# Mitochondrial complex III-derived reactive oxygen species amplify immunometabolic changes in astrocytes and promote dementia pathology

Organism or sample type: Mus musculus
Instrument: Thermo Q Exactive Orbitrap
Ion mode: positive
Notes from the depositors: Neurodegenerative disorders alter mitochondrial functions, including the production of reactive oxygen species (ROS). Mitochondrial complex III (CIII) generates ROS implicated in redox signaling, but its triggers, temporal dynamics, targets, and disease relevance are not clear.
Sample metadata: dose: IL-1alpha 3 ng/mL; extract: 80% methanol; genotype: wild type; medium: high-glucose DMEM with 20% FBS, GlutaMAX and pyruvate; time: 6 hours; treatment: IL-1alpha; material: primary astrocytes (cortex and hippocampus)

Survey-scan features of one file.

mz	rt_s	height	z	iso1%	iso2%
203.052	716	4.6e5	1	8	-
142.026	717	6.9e6	1	2	1
277.139	717	2.2e6	1	11	-
283.045	717	8.8e5	-	-	-
105.042	717	3.9e5	-	-	-
173.021	718	2.1e6	1	3	-
89.107	718	4.1e5	-	-	-
268.102	718	4.1e5	1	11	-
242.077	720	5.1e6	1	10	-
235.092	722	2.9e6	1	8	1
292.113	722	1.2e6	1	12	-
353.061	723	9.8e5	1	6	-
223.074	726	1.4e6	1	8	-
260.196	726	6.6e5	-	-	-
445.060	726	4.8e5	1	11	-
216.014	726	3.8e5	-	-	-
212.043	727	3.4e7	1	5	1
423.078	727	2.9e6	1	9	2
132.077	727	2.0e6	1	5	-
234.025	727	8.9e5	1	5	-
470.143	727	7.4e5	1	22	-
634.114	727	5.9e5	1	16	-
213.040	727	3.7e5	-	-	-
114.066	728	6.4e5	1	5	-
83.060	730	2.9e6	-	-	-
819.123	732	3.8e5	1	30	-
337.171	733	2.8e6	1	12	2
206.077	733	1.8e6	-	-	-
309.165	733	8.6e5	1	13	-
615.153	733	8.2e5	1	22	7
98.071	733	7.9e5	-	-	-
760.583	733	6.2e5	1	51	-
324.058	733	5.3e5	1	12	-
263.123	733	3.9e5	-	-	-
625.114	734	8.5e5	1	20	7
608.088	736	3.9e6	1	20	5
630.071	736	5.0e5	1	20	-
249.053	737	2.5e6	1	8	4
706.064	738	3.8e5	1	19	-
204.086	739	3.1e7	1	9	1
186.076	739	9.9e6	1	9	1
138.055	739	4.4e6	1	7	-
144.065	739	2.2e6	1	7	-
428.036	739	1.9e6	1	9	-
168.065	739	1.6e6	1	9	-
126.055	739	9.4e5	1	8	-
335.073	739	5.3e5	1	11	-
499.115	739	4.7e5	1	17	-
144.982	741	8.9e5	1	4	39
243.074	741	6.4e5	1	7	-
173.021	741	5.2e5	-	-	-
263.027	742	5.9e5	1	13	-
203.006	742	3.7e5	1	16	-
83.060	743	2.8e6	-	-	-
98.984	743	2.3e6	-	-	-
414.883	744	3.5e6	1	13	13
140.010	744	3.4e6	1	2	-
357.933	744	2.1e6	1	13	12
116.011	744	6.9e5	-	-	-
416.859	745	4.4e6	1	5	2
196.961	745	1.1e6	-	-	-
400.900	745	9.1e5	-	-	-
447.067	745	3.9e5	1	15	-
433.886	746	1.6e6	-	-	-
300.983	746	8.8e5	-	-	-
353.920	746	3.9e5	-	-	-
192.032	748	2.5e7	1	6	4
146.027	748	4.0e6	1	5	5
336.893	748	1.3e6	-	-	-
191.066	748	3.9e5	1	10	-
163.133	757	3.7e6	-	-	-
243.026	759	8.4e5	-	-	-
291.129	765	4.5e6	1	11	1
438.841	765	1.1e6	1	6	3
148.060	768	6.1e6	1	5	-
162.076	768	1.4e6	1	6	-
132.077	768	6.9e5	-	-	-
243.074	768	4.8e5	1	6	-
261.036	768	4.0e5	1	6	-
436.865	773	3.9e5	-	-	-
83.060	776	2.2e6	-	-	-
186.016	782	1.6e6	1	4	-
310.112	783	1.4e6	1	12	2
83.060	785	2.4e6	-	-	-
203.150	788	1.4e6	1	9	-
725.925	789	1.3e6	1	26	18
258.110	789	6.4e5	1	8	-
83.060	791	2.7e6	-	-	-
183.061	793	4.2e5	-	-	-
508.002	794	1.2e7	1	12	3
570.998	794	7.2e6	1	27	16
529.971	794	5.7e6	1	24	15
165.051	794	3.9e6	1	11	-
627.948	794	1.9e6	1	25	15
546.998	794	8.8e5	1	22	15
760.583	794	4.2e5	1	50	-
194.084	794	3.8e5	-	-	-
212.095	796	4.7e6	1	7	5
206.077	796	2.2e6	1	10	16
136.062	797	1.8e6	-	-	-
584.088	798	3.0e6	1	18	5
83.060	798	2.7e6	-	-	-
405.009	798	2.3e6	1	10	4
422.035	798	1.7e6	1	11	3
167.048	798	5.4e5	-	-	-
278.063	800	3.8e5	1	7	-
261.036	802	4.0e5	-	-	-
277.102	809	7.2e5	1	10	-
81.045	810	6.2e5	-	-	-
414.883	813	4.4e5	1	13	8
357.933	813	3.9e5	1	16	14
274.014	821	4.5e5	1	7	-
83.060	822	2.8e6	-	-	-
613.158	827	6.6e6	1	26	10
189.159	827	3.2e6	1	10	1
307.083	827	5.8e5	2	21	-
635.141	828	6.3e5	1	24	11
187.000	833	5.8e5	-	-	-
355.018	849	6.8e5	1	8	3
142.948	850	3.7e5	-	-	-
83.060	862	1.9e6	-	-	-
502.002	867	1.5e6	1	11	3
547.971	867	9.7e5	1	25	16
484.975	867	9.3e5	1	10	4
506.944	867	4.3e5	1	25	17
523.971	868	5.9e5	1	17	11
483.991	879	1.2e6	1	11	3
505.959	879	6.2e5	-	-	-
116.070	881	1.2e6	-	-	-
133.097	883	2.2e6	1	6	1
104.070	888	1.2e6	-	-	-
316.051	888	8.1e5	1	18	14
297.056	888	5.2e5	1	17	13
215.016	888	5.1e5	1	7	-
161.128	904	1.0e7	1	8	-
144.102	904	1.5e6	1	8	-
246.181	911	2.5e6	1	11	-
523.997	924	8.1e5	1	11	3
167.048	936	5.6e5	-	-	-
147.117	942	4.2e5	-	-	-
147.113	945	8.1e7	1	7	-
130.086	945	1.7e7	1	0	-
169.094	945	9.6e5	-	-	-
129.102	945	9.3e5	1	7	-
84.081	945	7.9e5	1	8	-
598.067	945	7.1e5	1	19	7
148.110	945	6.4e5	1	8	-
229.103	945	5.2e5	-	-	-
131.089	946	1.2e6	1	3	-
358.200	946	6.4e5	1	14	4
147.106	947	5.7e5	-	-	-
147.108	947	4.9e5	-	-	-
147.119	949	5.4e5	1	6	62
136.062	951	5.4e5	-	-	-
83.060	968	1.9e6	-	-	-
163.133	970	4.2e6	-	-	-
158.092	970	6.7e5	-	-	-
175.119	974	9.7e7	1	7	-
116.070	974	5.3e5	1	7	-
176.116	975	1.4e6	1	6	-
158.092	975	7.4e5	1	7	-
197.101	976	1.1e6	1	7	-
130.097	978	4.1e5	-	-	-
83.060	979	1.8e6	-	-	-
152.047	980	8.5e5	-	-	-
175.111	980	6.3e5	-	-	-
175.125	980	5.6e5	-	-	-
189.134	997	1.2e6	1	8	-
123.055	1011	1.1e6	-	-	-
322.076	1012	2.1e6	1	12	2
344.058	1012	1.1e6	1	12	2
225.072	1041	4.4e5	-	-	-
167.048	1044	5.3e5	-	-	-
165.051	1046	3.7e6	-	-	-
142.948	1052	4.9e5	-	-	-
